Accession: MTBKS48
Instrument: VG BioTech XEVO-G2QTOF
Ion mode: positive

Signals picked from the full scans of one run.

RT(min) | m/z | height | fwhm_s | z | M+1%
0.93 | 136.079 | 9.2e2 | 2 | - | -
0.93 | 234.020 | 1.5e4 | 2 | 1 | 8
0.93 | 342.135 | 1.7e3 | 1 | - | -
0.93 | 819.188 | 1.7e3 | 1 | - | -
0.94 | 429.076 | 4.2e3 | 1 | 1 | 20
0.94 | 455.114 | 1.8e3 | 1 | - | -
0.94 | 586.177 | 6.4e3 | 1 | 1 | 24
0.94 | 624.132 | 2.3e3 | 1 | 1 | 19
0.94 | 391.120 | 6.1e4 | 2 | 1 | 17
0.94 | 455.118 | 1.5e3 | 1 | - | -
0.94 | 343.117 | 4.7e3 | 2 | - | -
0.94 | 301.108 | 1.4e3 | 1 | 1 | 10
0.94 | 196.064 | 1.8e5 | 3 | 1 | 9
0.94 | 191.102 | 2.0e3 | 1 | - | -
0.95 | 370.164 | 1.0e3 | 2 | - | -
0.95 | 311.127 | 9.5e3 | 2 | 1 | 17
0.95 | 244.093 | 3.1e3 | 3 | 1 | 12
0.95 | 163.060 | 1.1e3 | 3 | - | -
0.95 | 439.150 | 9.0e2 | 2 | - | -
0.95 | 199.063 | 8.7e2 | 2 | - | -
0.96 | 116.071 | 1.3e4 | 3 | 1 | 9
0.96 | 175.108 | 5.5e3 | 2 | 1 | 12
0.96 | 263.088 | 1.6e3 | 2 | - | -
0.96 | 302.135 | 4.2e3 | 3 | - | -
0.96 | 344.083 | 2.1e3 | 2 | 1 | 18
0.96 | 633.111 | 1.7e3 | 2 | 1 | 25
0.96 | 407.114 | 5.3e3 | 2 | 1 | 14
0.96 | 553.154 | 2.9e3 | 3 | - | -
0.96 | 70.065 | 9.0e2 | 2 | - | -
0.96 | 182.031 | 2.8e3 | 3 | - | -
0.96 | 279.045 | 9.1e2 | 1 | - | -
0.97 | 327.124 | 1.5e3 | 1 | 1 | 31
0.97 | 325.114 | 1.3e3 | 3 | - | -
0.97 | 124.039 | 9.4e2 | 3 | - | -
0.97 | 261.038 | 2.1e3 | 3 | - | -
0.97 | 127.039 | 1.9e3 | 3 | - | -
0.97 | 438.056 | 1.5e3 | 2 | - | -
0.97 | 279.048 | 1.0e3 | 1 | - | -
0.97 | 145.050 | 1.5e3 | 2 | - | -
0.97 | 130.032 | 8.6e2 | 3 | - | -
0.97 | 358.099 | 1.5e4 | 3 | 1 | 18
0.98 | 212.059 | 1.3e4 | 3 | - | -
0.98 | 146.092 | 1.6e3 | 3 | - | -
0.98 | 343.121 | 1.4e3 | 1 | - | -
0.98 | 263.088 | 1.3e3 | 2 | - | -
0.98 | 476.011 | 1.2e3 | 3 | - | -
0.98 | 197.048 | 1.7e3 | 3 | - | -
0.98 | 132.048 | 1.3e3 | 3 | - | -
0.98 | 128.053 | 1.3e3 | 3 | - | -
0.98 | 392.128 | 1.1e3 | 1 | - | -
0.98 | 348.071 | 1.1e3 | 3 | - | -
0.98 | 381.079 | 2.9e3 | 3 | - | -
0.98 | 332.134 | 1.9e3 | 2 | 1 | 17
0.98 | 213.062 | 1.1e3 | 3 | - | -
0.99 | 198.043 | 2.3e3 | 2 | - | -
0.99 | 372.115 | 8.5e2 | 3 | - | -
0.99 | 396.053 | 3.2e3 | 4 | 1 | 17
0.99 | 210.062 | 1.4e3 | 2 | - | -
0.99 | 98.984 | 1.1e3 | 5 | - | -
1.00 | 141.018 | 3.8e3 | 4 | - | -
1.00 | 173.140 | 2.7e3 | 2 | - | -
1.00 | 95.013 | 2.7e3 | 4 | - | -
1.00 | 177.040 | 3.9e3 | 3 | - | -
1.00 | 129.018 | 1.6e3 | 4 | - | -
1.00 | 113.024 | 1.5e3 | 4 | - | -
1.00 | 175.024 | 1.5e3 | 4 | 1 | 12
1.01 | 130.087 | 2.2e3 | 3 | - | -
1.01 | 196.046 | 6.9e3 | 2 | - | -
1.01 | 310.090 | 1.0e3 | 2 | - | -
1.02 | 162.022 | 1.9e3 | 3 | - | -
1.02 | 308.092 | 1.3e4 | 3 | 1 | 16
1.02 | 118.086 | 2.7e3 | 3 | - | -
1.02 | 233.060 | 1.9e3 | 3 | - | -
1.03 | 179.049 | 4.6e3 | 3 | 1 | 7
1.09 | 263.088 | 1.2e3 | 8 | - | -
1.09 | 131.033 | 1.0e3 | 3 | - | -
1.20 | 129.018 | 1.1e3 | 3 | - | -
1.20 | 141.018 | 1.6e3 | 4 | - | -
1.21 | 131.034 | 1.2e3 | 7 | - | -
1.21 | 95.013 | 1.4e3 | 4 | - | -
1.22 | 177.039 | 1.6e3 | 4 | - | -
1.25 | 141.958 | 1.0e3 | 1 | - | -
1.27 | 118.086 | 9.1e2 | 5 | - | -
1.28 | 212.059 | 5.1e3 | 5 | - | -
1.34 | 130.086 | 1.2e3 | 3 | - | -
1.34 | 146.093 | 9.9e2 | 3 | - | -
1.40 | 182.031 | 1.1e3 | 2 | - | -
1.44 | 302.136 | 2.2e3 | 3 | - | -
1.49 | 158.962 | 9.5e2 | 5 | - | -
1.54 | 141.959 | 1.0e3 | 7 | - | -
1.60 | 308.092 | 8.8e3 | 8 | 1 | 16
1.60 | 233.059 | 1.6e3 | 6 | - | -
1.61 | 179.049 | 4.0e3 | 6 | - | -
1.61 | 162.022 | 1.8e3 | 6 | - | -
1.63 | 228.965 | 9.3e2 | 2 | 1 | 18
1.65 | 303.951 | 8.9e2 | 1 | - | -
1.66 | 228.969 | 9.8e2 | 2 | - | -
1.69 | 285.940 | 1.5e3 | 2 | - | -
1.70 | 117.018 | 1.3e3 | 5 | 1 | 6
1.71 | 303.951 | 2.1e3 | 6 | - | -
1.72 | 211.965 | 1.6e3 | 13 | - | -
1.73 | 228.966 | 1.0e3 | 2 | - | -
1.74 | 285.941 | 1.3e3 | 4 | - | -
1.75 | 129.018 | 1.1e3 | 5 | - | -
1.76 | 303.952 | 1.9e3 | 6 | 1 | 13
1.77 | 165.055 | 1.0e3 | 4 | - | -
1.77 | 285.940 | 1.3e3 | 1 | - | -
1.78 | 326.968 | 2.1e3 | 12 | - | -
1.79 | 285.942 | 1.3e3 | 4 | - | -
1.82 | 130.050 | 1.4e3 | 12 | - | -
1.83 | 228.968 | 1.1e3 | 5 | - | -
1.85 | 182.081 | 1.1e3 | 10 | - | -
1.86 | 411.010 | 1.5e3 | 3 | - | -
1.87 | 130.032 | 1.2e3 | 2 | - | -
1.87 | 325.076 | 1.1e3 | 1 | - | -
1.87 | 196.047 | 2.8e4 | 3 | 1 | 10
1.87 | 129.037 | 8.8e2 | 2 | - | -
1.88 | 146.064 | 1.7e3 | 2 | 1 | 12
1.88 | 795.151 | 1.3e3 | 1 | 1 | 39
1.88 | 358.099 | 1.1e4 | 2 | 1 | 16
1.88 | 132.048 | 1.6e3 | 3 | - | -
1.88 | 128.053 | 1.6e3 | 3 | - | -
1.89 | 360.097 | 1.5e3 | 2 | - | -
1.89 | 332.134 | 1.3e3 | 3 | - | -
1.90 | 173.140 | 1.5e3 | 3 | - | -
1.91 | 241.155 | 1.0e3 | 5 | - | -
1.91 | 136.076 | 3.2e3 | 2 | - | -
1.91 | 183.085 | 1.0e3 | 2 | - | -
1.92 | 147.045 | 1.4e3 | 2 | - | -
1.92 | 182.082 | 7.8e3 | 2 | - | -
1.92 | 165.055 | 5.3e3 | 2 | 1 | 12
1.93 | 332.136 | 1.5e3 | 3 | - | -
1.93 | 123.044 | 9.0e2 | 2 | - | -
1.93 | 470.108 | 1.1e3 | 2 | 1 | 30
1.94 | 138.092 | 9.2e2 | 3 | - | -
1.95 | 121.065 | 4.1e3 | 3 | - | -
1.97 | 136.062 | 1.1e3 | 2 | - | -
1.97 | 268.105 | 2.6e3 | 3 | - | -
2.01 | 210.062 | 2.5e3 | 3 | - | -
2.01 | 152.056 | 9.6e2 | 2 | - | -
2.02 | 372.111 | 1.4e3 | 1 | 1 | 19
2.02 | 132.102 | 7.6e3 | 6 | - | -
2.03 | 86.097 | 1.8e3 | 2 | - | -
2.03 | 133.105 | 9.6e2 | 2 | - | -
2.09 | 186.956 | 8.5e2 | 6 | - | -
2.09 | 180.088 | 4.2e3 | 3 | 1 | 13
2.12 | 254.162 | 1.4e3 | 2 | 1 | 19
2.12 | 124.039 | 2.8e3 | 3 | 1 | 8
2.15 | 306.101 | 1.7e4 | 3 | 1 | 18
2.15 | 144.048 | 5.1e3 | 3 | - | -
2.15 | 127.039 | 9.2e2 | 1 | - | -
2.15 | 145.050 | 1.5e3 | 2 | - | -
2.15 | 229.108 | 1.1e3 | 1 | - | -
2.16 | 308.100 | 1.4e3 | 1 | - | -
2.16 | 178.126 | 1.8e3 | 3 | 1 | 11
2.16 | 146.060 | 1.4e3 | 2 | - | -
2.16 | 233.982 | 9.9e2 | 3 | - | -
2.22 | 180.068 | 1.3e3 | 1 | - | -
2.25 | 180.066 | 3.4e3 | 3 | - | -
2.25 | 226.072 | 9.8e3 | 3 | 1 | 14
2.25 | 209.045 | 4.5e3 | 3 | - | -
2.26 | 164.071 | 1.8e3 | 3 | 1 | 16
2.26 | 210.077 | 3.5e3 | 3 | 1 | 18
2.29 | 146.064 | 7.2e3 | 4 | - | -
2.29 | 147.048 | 1.7e3 | 2 | - | -
2.29 | 129.037 | 1.6e3 | 3 | - | -
2.32 | 138.055 | 9.1e2 | 3 | - | -
2.35 | 236.132 | 9.0e2 | 2 | - | -
2.36 | 158.959 | 9.9e2 | 1 | - | -
2.37 | 167.089 | 2.3e3 | 2 | - | -
2.38 | 131.049 | 1.8e3 | 3 | - | -
2.38 | 120.081 | 2.3e4 | 3 | 1 | 11
2.38 | 149.059 | 1.4e3 | 3 | 1 | 12
2.38 | 166.086 | 1.8e4 | 3 | - | -
2.42 | 240.050 | 1.5e4 | 3 | 1 | 14
2.42 | 124.039 | 1.2e3 | 3 | - | -
2.43 | 158.081 | 3.1e3 | 5 | - | -
2.43 | 252.073 | 9.2e2 | 3 | - | -
2.44 | 384.113 | 1.6e3 | 3 | - | -
2.45 | 158.961 | 1.6e3 | 7 | - | -
2.47 | 231.050 | 1.1e3 | 2 | - | -
2.47 | 127.038 | 1.2e3 | 3 | - | -
2.48 | 439.217 | 1.9e3 | 3 | 1 | 24
2.51 | 202.105 | 1.0e3 | 2 | 1 | 12
2.51 | 220.118 | 3.9e3 | 3 | - | -
2.54 | 206.046 | 1.4e3 | 3 | - | -
2.55 | 193.145 | 1.4e3 | 2 | - | -
2.55 | 128.143 | 1.4e3 | 2 | 1 | 16
2.55 | 186.956 | 8.9e2 | 7 | - | -
2.56 | 192.142 | 1.1e4 | 3 | - | -
2.61 | 392.100 | 3.6e3 | 2 | - | -
2.64 | 130.066 | 1.2e3 | 3 | - | -
2.65 | 238.092 | 9.0e2 | 3 | 1 | 9
2.66 | 186.956 | 9.1e2 | 8 | - | -
2.67 | 135.102 | 8.8e2 | 2 | - | -
2.68 | 335.110 | 1.0e3 | 3 | - | -
2.72 | 186.958 | 9.8e2 | 3 | - | -
2.72 | 136.062 | 1.7e3 | 3 | 1 | 14
2.72 | 485.120 | 2.0e3 | 2 | - | -
2.72 | 298.098 | 4.0e3 | 3 | 1 | 17
2.80 | 186.956 | 9.1e2 | 5 | - | -
2.81 | 160.079 | 2.6e3 | 3 | 1 | 13
2.84 | 188.071 | 3.2e4 | 3 | 1 | 13
2.84 | 146.060 | 2.8e3 | 3 | - | -
2.85 | 205.098 | 8.2e3 | 3 | - | -
2.85 | 206.101 | 1.4e3 | 2 | - | -
2.87 | 193.051 | 1.0e3 | 2 | - | -
2.87 | 277.167 | 3.0e3 | 2 | - | -
2.88 | 162.041 | 1.3e3 | 3 | - | -
2.88 | 342.107 | 8.6e2 | 1 | - | -
2.89 | 342.103 | 1.2e3 | 1 | - | -
2.90 | 180.052 | 2.4e3 | 3 | 1 | 10
2.90 | 132.048 | 1.3e3 | 1 | - | -
2.91 | 191.034 | 5.7e3 | 3 | - | -
2.92 | 132.052 | 1.4e3 | 2 | - | -
2.93 | 163.076 | 2.2e3 | 3 | - | -
2.93 | 131.049 | 6.8e3 | 3 | - | -
2.98 | 186.956 | 8.6e2 | 4 | - | -
2.99 | 179.111 | 9.6e2 | 1 | - | -
3.02 | 307.175 | 1.1e3 | 1 | 1 | 33
3.03 | 341.140 | 1.1e3 | 1 | 1 | 17
3.06 | 161.060 | 1.7e3 | 2 | 1 | 9
3.06 | 208.066 | 1.0e3 | 2 | - | -
3.07 | 202.126 | 1.3e3 | 3 | - | -
3.07 | 277.166 | 9.5e3 | 3 | - | -
3.07 | 252.109 | 4.6e3 | 2 | 1 | 16
3.07 | 414.161 | 1.5e3 | 3 | 1 | 21
3.08 | 278.169 | 1.7e3 | 3 | 1 | 13
3.09 | 249.089 | 1.0e3 | 1 | - | -
3.10 | 209.056 | 1.6e3 | 3 | - | -
3.10 | 249.084 | 9.2e2 | 1 | - | -
3.10 | 370.114 | 1.3e3 | 3 | - | -
3.10 | 422.021 | 9.7e2 | 2 | - | -
3.11 | 130.065 | 7.1e3 | 4 | 1 | 14
3.11 | 369.112 | 6.1e3 | 3 | - | -
3.11 | 207.059 | 2.8e4 | 4 | 1 | 14
3.15 | 611.162 | 2.9e3 | 3 | - | -
3.15 | 757.219 | 2.8e3 | 3 | 1 | 34
3.15 | 449.108 | 2.8e3 | 3 | 1 | 27
3.15 | 193.050 | 1.7e3 | 3 | - | -
3.15 | 369.116 | 1.6e3 | 1 | - | -
3.15 | 130.159 | 1.0e3 | 3 | - | -
3.17 | 757.204 | 8.9e2 | 1 | - | -
3.21 | 186.956 | 1.0e3 | 3 | - | -
3.22 | 158.961 | 1.6e3 | 8 | - | -
3.23 | 219.103 | 1.3e3 | 2 | - | -
3.24 | 307.177 | 4.7e3 | 3 | - | -
3.25 | 308.181 | 9.2e2 | 2 | - | -
3.25 | 1137.291 | 5.3e3 | 5 | - | -
3.26 | 1138.294 | 2.9e3 | 4 | - | -
3.26 | 1139.279 | 8.9e2 | 2 | - | -
3.26 | 155.070 | 1.5e3 | 2 | 1 | 12
3.26 | 147.044 | 2.2e3 | 2 | 1 | 7
3.26 | 123.044 | 1.1e3 | 2 | - | -
3.27 | 369.113 | 1.1e3 | 1 | - | -
3.27 | 422.137 | 1.0e3 | 1 | 1 | 40
3.29 | 434.116 | 5.0e3 | 3 | - | -
3.29 | 741.223 | 1.9e4 | 3 | 1 | 39
3.29 | 596.170 | 6.8e3 | 3 | 1 | 27
3.29 | 433.112 | 2.0e4 | 3 | - | -
3.30 | 595.166 | 2.0e4 | 3 | - | -
3.30 | 435.118 | 9.4e2 | 3 | 1 | 24
3.30 | 287.055 | 1.0e3 | 3 | - | -
3.30 | 887.287 | 1.1e3 | 1 | - | -
3.31 | 743.225 | 1.5e3 | 1 | - | -
3.34 | 369.117 | 8.7e2 | 4 | - | -
3.37 | 147.044 | 9.3e2 | 3 | - | -
3.37 | 225.076 | 9.7e3 | 3 | - | -
3.37 | 207.065 | 4.6e4 | 3 | 1 | 14
3.37 | 441.049 | 1.4e3 | 1 | - | -
3.38 | 175.039 | 5.1e3 | 3 | 1 | 12
3.38 | 441.044 | 1.2e3 | 2 | - | -
3.38 | 224.068 | 2.6e3 | 3 | - | -
3.38 | 226.079 | 1.2e3 | 3 | - | -
3.38 | 425.087 | 1.2e3 | 2 | - | -
3.38 | 440.038 | 1.1e3 | 3 | - | -
3.38 | 595.157 | 1.1e3 | 1 | - | -
3.39 | 595.166 | 1.6e3 | 2 | - | -
3.40 | 449.108 | 2.0e3 | 1 | - | -
3.41 | 224.068 | 9.2e2 | 1 | - | -
3.43 | 1257.349 | 2.2e3 | 2 | - | -
3.44 | 1258.353 | 1.4e3 | 3 | - | -
3.44 | 1257.324 | 1.0e3 | 1 | - | -
3.44 | 193.126 | 4.8e3 | 2 | - | -
3.45 | 449.101 | 1.0e3 | 0 | - | -
3.45 | 355.114 | 8.5e2 | 1 | - | -
3.45 | 1257.352 | 1.6e3 | 2 | - | -
3.46 | 137.060 | 9.5e2 | 3 | - | -
3.47 | 147.044 | 3.9e3 | 3 | - | -
3.47 | 341.138 | 8.9e2 | 3 | - | -
3.47 | 226.080 | 8.8e2 | 1 | - | -
3.47 | 165.055 | 2.5e3 | 3 | - | -
3.48 | 225.076 | 5.6e3 | 3 | - | -
3.48 | 450.110 | 9.4e2 | 2 | - | -
3.48 | 611.160 | 5.6e3 | 3 | 1 | 30
3.48 | 443.095 | 1.3e3 | 1 | - | -
3.48 | 449.107 | 3.8e3 | 3 | - | -
3.49 | 207.065 | 6.4e3 | 4 | 1 | 11
3.51 | 399.132 | 9.8e2 | 1 | - | -
3.52 | 161.078 | 1.1e3 | 3 | - | -
3.53 | 160.076 | 9.0e3 | 3 | - | -
3.53 | 237.070 | 1.0e4 | 3 | - | -
3.53 | 399.122 | 3.7e3 | 3 | - | -
3.54 | 238.073 | 1.6e3 | 2 | - | -
3.55 | 207.139 | 5.0e3 | 2 | 1 | 16
3.56 | 233.083 | 1.2e3 | 2 | - | -
3.57 | 1181.305 | 9.9e2 | 1 | - | -
3.57 | 1343.350 | 3.2e4 | 4 | 1 | 66
3.57 | 1342.342 | 1.3e3 | 3 | - | -
3.57 | 1181.292 | 1.2e3 | 3 | - | -
3.58 | 379.097 | 1.1e3 | 1 | - | -
3.58 | 1345.357 | 9.7e3 | 4 | 1 | 32
3.60 | 1375.343 | 1.1e3 | 3 | 1 | 58
3.60 | 339.108 | 1.1e3 | 3 | - | -
3.61 | 1373.348 | 9.1e2 | 2 | - | -
3.61 | 160.076 | 1.0e4 | 3 | 1 | 13
3.61 | 145.052 | 2.3e3 | 3 | - | -
3.61 | 1373.369 | 8.5e2 | 2 | - | -
3.63 | 235.181 | 4.1e4 | 4 | 1 | 19
3.63 | 158.959 | 1.1e3 | 1 | - | -
3.64 | 211.133 | 1.4e3 | 3 | 1 | 15
3.64 | 354.117 | 1.1e3 | 3 | 1 | 25
3.64 | 207.065 | 3.9e3 | 3 | 1 | 16
3.67 | 193.049 | 8.9e2 | 3 | 1 | 12
3.68 | 325.055 | 1.2e3 | 3 | - | -
3.69 | 287.057 | 1.7e3 | 1 | - | -
3.69 | 172.097 | 5.4e3 | 3 | 1 | 11
3.70 | 433.112 | 2.1e4 | 3 | - | -
3.70 | 595.166 | 2.5e4 | 3 | 1 | 32
3.70 | 287.054 | 2.6e3 | 2 | - | -
3.71 | 434.115 | 6.0e3 | 3 | 1 | 21
3.72 | 597.171 | 1.9e3 | 3 | - | -
3.73 | 162.055 | 1.2e3 | 2 | - | -
3.75 | 449.107 | 6.9e3 | 3 | 1 | 25
3.76 | 231.049 | 8.8e2 | 2 | - | -
3.76 | 626.181 | 1.5e3 | 2 | - | -
3.77 | 463.123 | 3.0e3 | 3 | 1 | 32
3.78 | 625.176 | 4.5e3 | 3 | - | -
3.78 | 127.039 | 8.6e2 | 3 | - | -
3.82 | 128.107 | 1.4e3 | 2 | - | -
3.84 | 158.961 | 1.8e3 | 25 | - | -
3.85 | 207.139 | 9.6e2 | 2 | 1 | 17
3.85 | 219.102 | 1.6e3 | 3 | 1 | 24
3.87 | 186.956 | 1.0e3 | 8 | - | -
3.96 | 976.254 | 1.8e3 | 1 | - | -
3.97 | 581.174 | 1.3e3 | 1 | - | -
3.99 | 207.139 | 2.2e3 | 3 | 1 | 8
3.99 | 433.113 | 7.9e4 | 3 | - | -
3.99 | 165.128 | 1.1e3 | 3 | - | -
3.99 | 288.059 | 9.7e2 | 2 | - | -
3.99 | 579.172 | 3.4e4 | 3 | 1 | 32
3.99 | 434.117 | 2.0e4 | 3 | 1 | 22
3.99 | 287.056 | 4.4e3 | 3 | - | -
3.99 | 1157.333 | 1.0e3 | 1 | - | -
4.01 | 975.241 | 6.7e3 | 7 | 1 | 60
4.02 | 977.249 | 1.4e3 | 3 | - | -
4.02 | 503.192 | 1.6e3 | 2 | 1 | 31
4.03 | 311.127 | 1.8e3 | 1 | - | -
4.03 | 323.129 | 1.2e3 | 1 | - | -
4.03 | 311.129 | 1.7e3 | 2 | - | -
4.03 | 205.044 | 1.2e3 | 3 | - | -
4.03 | 130.065 | 2.5e3 | 3 | 1 | 12
4.03 | 206.051 | 1.4e3 | 3 | - | -
4.03 | 145.053 | 1.3e3 | 3 | - | -
4.04 | 160.076 | 4.6e3 | 3 | 1 | 12
4.04 | 237.070 | 4.0e3 | 3 | - | -
4.04 | 503.188 | 1.0e3 | 1 | - | -
4.05 | 399.123 | 1.7e3 | 2 | - | -
4.05 | 463.124 | 2.4e3 | 3 | 1 | 31
4.06 | 609.179 | 1.2e3 | 1 | - | -
4.06 | 219.102 | 6.0e3 | 3 | 1 | 17
4.06 | 609.188 | 1.0e3 | 1 | 1 | 44
4.08 | 460.124 | 1.3e3 | 2 | - | -
4.11 | 202.122 | 9.2e2 | 3 | - | -
4.13 | 397.166 | 9.8e2 | 4 | - | -
4.13 | 306.098 | 8.9e2 | 3 | - | -
4.13 | 130.065 | 2.0e3 | 3 | - | -
4.15 | 355.116 | 2.5e3 | 1 | 1 | 27
4.16 | 355.118 | 3.0e3 | 5 | 1 | 22
4.16 | 177.054 | 8.8e2 | 4 | - | -
4.17 | 155.069 | 9.8e2 | 3 | - | -
4.19 | 182.191 | 2.2e3 | 3 | - | -
4.19 | 186.957 | 9.1e2 | 4 | - | -
4.19 | 188.111 | 1.8e3 | 3 | - | -
4.21 | 325.108 | 1.4e3 | 6 | - | -
4.22 | 341.076 | 9.8e2 | 1 | - | -
4.23 | 325.056 | 1.8e3 | 4 | - | -
4.23 | 633.111 | 8.8e2 | 2 | - | -
4.24 | 341.085 | 3.2e3 | 3 | - | -
4.24 | 735.088 | 1.2e3 | 3 | - | -
4.24 | 323.077 | 4.8e3 | 3 | 1 | 21
4.24 | 175.039 | 1.6e4 | 4 | - | -
4.24 | 207.066 | 1.3e5 | 3 | 1 | 13
4.24 | 1183.299 | 1.9e3 | 1 | 1 | 37
4.24 | 225.077 | 2.8e3 | 4 | 1 | 11
4.24 | 331.119 | 1.3e3 | 3 | - | -
4.25 | 176.043 | 2.2e3 | 3 | - | -
4.25 | 1075.166 | 1.1e3 | 3 | 1 | 46
4.25 | 1183.314 | 2.3e3 | 1 | 1 | 31
4.25 | 119.049 | 1.2e3 | 3 | - | -
